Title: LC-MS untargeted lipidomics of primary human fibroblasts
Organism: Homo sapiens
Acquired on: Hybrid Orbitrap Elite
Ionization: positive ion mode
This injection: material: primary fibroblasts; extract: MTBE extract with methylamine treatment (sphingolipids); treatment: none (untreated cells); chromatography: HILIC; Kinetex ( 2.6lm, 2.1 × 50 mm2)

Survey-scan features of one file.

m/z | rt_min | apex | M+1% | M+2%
267.196 | 4.98 | 5.3e3 | - | -
332.006 | 4.98 | 5.2e3 | - | -
227.164 | 4.98 | 4.5e3 | - | -
386.326 | 5.00 | 5.7e3 | - | -
722.527 | 5.00 | 5.6e3 | - | -
389.268 | 5.00 | 5.6e3 | - | -
220.206 | 5.00 | 5.0e3 | - | -
389.345 | 5.00 | 4.8e3 | - | -
667.642 | 5.00 | 4.6e3 | - | -
384.347 | 5.00 | 4.5e3 | - | -
364.342 | 5.00 | 4.0e3 | - | -
513.836 | 5.00 | 3.8e3 | - | -
222.113 | 5.00 | 2.3e3 | - | -
446.259 | 5.01 | 8.8e3 | - | -
478.389 | 5.01 | 7.9e3 | - | -
407.206 | 5.01 | 7.0e3 | - | -
528.389 | 5.01 | 4.8e3 | - | -
294.264 | 5.01 | 3.7e3 | - | -
394.259 | 5.01 | 3.4e3 | - | -
636.592 | 5.01 | 2.5e3 | - | -
231.067 | 5.02 | 2.0e4 | - | -
407.056 | 5.02 | 6.9e3 | - | -
681.483 | 5.02 | 5.9e3 | - | -
715.427 | 5.02 | 5.7e3 | - | -
653.459 | 5.02 | 5.5e3 | - | -
358.295 | 5.02 | 5.3e3 | - | -
380.337 | 5.02 | 5.0e3 | - | -
413.337 | 5.02 | 4.9e3 | - | -
215.080 | 5.02 | 4.8e3 | - | -
378.358 | 5.02 | 3.7e3 | - | -
746.605 | 5.04 | 2.5e4 | 65 | -
430.352 | 5.04 | 7.4e3 | - | -
430.888 | 5.04 | 5.2e3 | - | -
388.306 | 5.04 | 5.0e3 | - | -
299.258 | 5.04 | 4.6e3 | - | -
723.514 | 5.04 | 4.3e3 | - | -
291.217 | 5.04 | 3.9e3 | - | -
336.311 | 5.05 | 8.0e3 | - | -
369.125 | 5.05 | 6.2e3 | - | -
514.373 | 5.05 | 6.2e3 | - | -
313.127 | 5.05 | 6.2e3 | - | -
308.280 | 5.05 | 5.5e3 | - | -
759.221 | 5.07 | 7.9e3 | - | -
400.071 | 5.07 | 5.7e3 | - | -
350.326 | 5.07 | 5.6e3 | - | -
213.160 | 5.07 | 5.3e3 | - | -
283.175 | 5.07 | 5.2e3 | - | -
427.814 | 5.07 | 5.1e3 | - | -
202.180 | 5.07 | 4.8e3 | - | -
250.954 | 5.07 | 4.5e3 | - | -
209.201 | 5.07 | 4.4e3 | - | -
327.253 | 5.07 | 4.3e3 | - | -
326.254 | 5.08 | 1.1e4 | - | -
447.347 | 5.08 | 1.1e4 | - | -
366.264 | 5.08 | 7.8e3 | - | -
393.291 | 5.08 | 6.9e3 | - | -
427.316 | 5.08 | 5.3e3 | - | -
255.196 | 5.08 | 5.1e3 | - | -
314.916 | 5.08 | 4.8e3 | - | -
332.280 | 5.08 | 4.8e3 | - | -
238.217 | 5.08 | 4.0e3 | - | -
201.196 | 5.08 | 3.3e3 | - | -
311.129 | 5.09 | 1.7e4 | - | -
217.107 | 5.09 | 1.4e4 | - | -
373.220 | 5.09 | 1.4e4 | - | -
857.600 | 5.09 | 1.1e4 | 38 | -
760.219 | 5.09 | 7.5e3 | - | -
417.377 | 5.09 | 6.8e3 | - | -
526.431 | 5.09 | 5.9e3 | - | -
400.209 | 5.09 | 5.8e3 | - | -
438.379 | 5.09 | 5.3e3 | - | -
324.202 | 5.09 | 3.2e3 | - | -
720.590 | 5.11 | 1.2e4 | 70 | -
363.172 | 5.11 | 7.1e3 | - | -
314.269 | 5.11 | 6.3e3 | - | -
268.139 | 5.11 | 5.2e3 | - | -
486.342 | 5.11 | 5.0e3 | - | -
346.032 | 5.11 | 4.4e3 | - | -
326.378 | 5.12 | 6.7e3 | - | -
340.212 | 5.12 | 5.8e3 | - | -
403.232 | 5.13 | 1.1e4 | - | -
445.288 | 5.13 | 9.6e3 | 83 | -
322.259 | 5.13 | 5.9e3 | - | -
372.311 | 5.13 | 5.9e3 | - | -
570.457 | 5.13 | 5.7e3 | - | -
254.187 | 5.13 | 5.4e3 | - | -
600.468 | 5.13 | 5.2e3 | - | -
284.207 | 5.13 | 5.1e3 | - | -
389.269 | 5.13 | 4.9e3 | - | -
266.233 | 5.13 | 4.6e3 | - | -
413.363 | 5.13 | 3.7e3 | - | -
380.337 | 5.15 | 7.2e3 | - | -
490.286 | 5.15 | 7.2e3 | - | -
313.882 | 5.15 | 6.2e3 | - | -
332.999 | 5.15 | 5.2e3 | - | -
238.201 | 5.15 | 4.9e3 | - | -
331.169 | 5.15 | 4.4e3 | - | -
293.196 | 5.16 | 9.7e3 | - | -
228.269 | 5.16 | 7.4e3 | - | -
249.206 | 5.16 | 6.6e3 | - | -
